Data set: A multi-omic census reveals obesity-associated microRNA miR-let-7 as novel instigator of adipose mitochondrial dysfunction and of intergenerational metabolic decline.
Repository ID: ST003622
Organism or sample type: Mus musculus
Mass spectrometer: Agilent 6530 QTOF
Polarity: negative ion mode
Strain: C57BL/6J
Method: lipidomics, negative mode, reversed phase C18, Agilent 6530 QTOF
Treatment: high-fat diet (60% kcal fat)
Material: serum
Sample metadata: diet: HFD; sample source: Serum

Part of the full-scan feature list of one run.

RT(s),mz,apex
56,373.013,2.5e3
56,276.994,2.2e3
56,295.227,1.8e3
56,634.336,1.8e3
56,422.135,1.7e3
56,482.155,1.5e3
56,538.999,1.4e3
56,598.343,1.3e3
56,233.030,1.3e3
56,311.173,1.3e3
57,253.033,3.4e3
57,291.009,3.2e3
57,335.036,2.9e3
57,375.182,2.8e3
57,388.255,2.7e3
57,276.992,2.7e3
57,151.001,2.4e3
57,389.286,1.9e3
57,601.355,1.8e3
57,209.006,1.7e3
57,509.290,1.6e3
57,255.014,1.4e3
57,610.355,1.2e3
57,379.243,2.8e3
57,243.197,2.4e3
57,298.248,1.8e3
57,365.036,1.5e3
58,101.006,2.5e3
58,181.010,2.1e3
58,824.359,1.7e3
58,329.019,1.4e3
58,225.149,1.3e3
58,674.410,1.3e3
58,496.296,1.1e3
58,753.189,2.6e3
58,818.337,2.3e3
58,733.468,2.3e3
58,570.321,2.1e3
58,777.495,1.6e3
59,556.309,2.5e3
59,336.183,2.4e3
59,499.269,1.6e3
59,121.033,1.5e3
59,227.202,1.5e3
59,510.299,1.2e3
59,569.323,1.2e3
59,636.309,1.2e3
59,563.332,2.4e3
59,195.084,1.9e3
59,353.217,1.7e3
59,495.297,1.6e3
59,900.341,1.5e3
59,633.390,1.5e3
59,256.237,1.4e3
59,223.138,1.4e3
59,571.327,1.3e3
59,185.042,1.2e3
60,379.247,3.1e3
60,235.171,2.9e3
60,630.388,2.8e3
60,283.034,2.6e3
60,209.155,2.4e3
60,271.229,2.2e3
60,577.315,1.6e3
60,506.275,1.5e3
60,598.350,1.5e3
60,161.047,1.2e3
60,450.263,1.2e3
60,101.003,2.2e3
60,566.326,1.8e3
60,557.325,1.7e3
60,646.351,1.2e3
60,533.287,1.1e3
60,314.983,1.1e3
61,708.352,3.2e3
61,685.355,2.7e3
61,195.085,2.0e3
61,203.031,1.8e3
61,766.354,1.7e3
61,135.032,1.6e3
61,647.347,1.4e3
61,720.429,1.1e3
61,172.033,2.6e3
61,1080.003,1.7e3
61,415.305,1.4e3
61,762.440,1.3e3
61,844.448,1.1e3
62,568.330,3.2e3
62,564.331,2.4e3
62,565.330,1.6e3
62,599.356,1.6e3
62,451.273,1.3e3
62,761.339,1.1e3
62,1204.683,1.1e3
62,475.217,3.0e3
62,490.279,1.5e3
62,1261.678,1.4e3
63,185.155,2.2e3
63,459.253,1.5e3
63,269.133,1.5e3
63,1641.005,1.4e3
63,817.203,1.3e3
63,449.152,1.2e3
63,663.351,1.1e3
63,1179.679,3.1e3
63,155.004,2.9e3
63,221.155,2.9e3
63,760.338,2.4e3
63,689.435,2.1e3
63,171.135,2.0e3
63,294.181,2.0e3
63,1203.679,1.8e3
63,1617.005,1.5e3
63,220.083,1.4e3
63,128.036,1.3e3
63,510.306,1.2e3
64,343.228,3.0e3
64,279.234,2.2e3
64,303.161,1.9e3
64,233.154,1.6e3
64,425.241,1.5e3
64,1043.608,1.4e3
64,183.007,1.4e3
64,1169.677,1.4e3
64,609.351,1.3e3
64,774.443,1.2e3
64,1255.664,1.1e3
64,737.342,2.4e3
64,353.209,2.0e3
64,1019.608,1.7e3
64,995.608,1.3e3
64,1642.010,1.2e3
64,473.283,1.1e3
64,561.305,1.1e3
65,505.284,2.9e3
65,718.413,2.2e3
65,709.356,1.6e3
65,303.002,1.6e3
65,563.318,1.5e3
65,381.250,1.4e3
65,249.979,1.2e3
65,101.021,1.5e3
65,664.293,1.2e3
65,447.219,1.2e3
66,583.295,2.7e3
66,645.405,2.2e3
66,202.034,1.2e3
66,527.306,1.1e3
66,784.337,1.1e3
66,566.340,2.3e3
66,300.010,1.7e3
66,730.417,1.7e3
66,133.034,1.5e3
67,221.024,2.6e3
67,321.213,2.4e3
67,279.231,2.3e3
67,299.259,2.1e3
67,351.217,2.1e3
67,361.158,1.7e3
67,397.232,1.3e3
67,237.148,1.1e3
67,309.177,3.3e3
67,756.397,2.2e3
67,588.357,2.0e3
67,341.116,1.9e3
67,212.102,1.5e3
68,674.389,2.7e3
68,559.292,2.3e3
68,291.011,2.2e3
68,606.358,2.0e3
68,511.309,1.7e3
68,519.284,1.6e3
68,311.168,1.3e3
68,365.263,1.1e3
68,475.240,2.4e3
68,335.038,1.3e3
69,352.214,1.6e3
69,686.376,1.9e3
69,447.211,1.4e3
69,1155.678,1.3e3
69,632.371,1.2e3
70,599.328,1.8e3
70,631.380,2.3e3
70,306.174,1.3e3
71,601.376,2.9e3
71,615.366,1.8e3
71,612.322,1.6e3
71,609.332,1.5e3
71,540.330,3.2e3
71,113.073,2.7e3
71,240.977,2.1e3
71,532.304,2.0e3
71,719.359,1.9e3
71,236.974,1.6e3
71,1099.691,1.5e3
71,249.978,1.3e3
71,592.309,1.2e3
71,1289.666,1.2e3
71,242.974,1.1e3
72,1207.668,2.7e3
